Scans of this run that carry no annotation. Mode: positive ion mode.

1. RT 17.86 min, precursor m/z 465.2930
strong (>30%): 465.297 448.111 301.141 301.128

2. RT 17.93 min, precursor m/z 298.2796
strong (>30%): 298.284 298.279
medium (5-30%): 266.262 266.253 248.243 166.167 164.153 136.119 59.061

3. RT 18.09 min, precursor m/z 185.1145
strong (>30%): 185.113
medium (5-30%): 167.108 144.926 143.119 126.091 84.084 58.071

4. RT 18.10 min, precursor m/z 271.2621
strong (>30%): 271.261
medium (5-30%): 128.953
weak (<5%): 59.049

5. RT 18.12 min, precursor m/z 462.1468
strong (>30%): 462.153 462.141 445.131 445.125 445.116 445.110
medium (5-30%): 429.094 429.088 429.080 341.018

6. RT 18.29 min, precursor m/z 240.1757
strong (>30%): 240.177 223.152 198.104 180.973 164.075 127.089 127.084
medium (5-30%): 58.066

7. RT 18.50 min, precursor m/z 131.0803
strong (>30%): 131.080 89.035 88.114 87.043 75.099 74.093 73.879 73.066 69.036 58.070 57.041

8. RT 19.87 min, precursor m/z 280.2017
strong (>30%): 206.089 205.088 150.029 150.025 149.022
medium (5-30%): 206.099 150.018

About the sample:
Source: Homo sapiens
Study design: Plasma lipidomics of women with cervical intraepithelial neoplasia grades 1 and 2/3, cervical cancer, and healthy controls. The study asks how plasma lipids change along progression from normal to precancer to cancer.
Preparation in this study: Plasma lipid extraction; UPLC (ACQUITY H-Class) coupled to TripleTOF 5600 mass spectrometer.
Material: plasma
Data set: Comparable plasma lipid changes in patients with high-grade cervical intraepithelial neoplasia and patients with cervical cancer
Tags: Cervical cancer, Lipid metabolism
Repository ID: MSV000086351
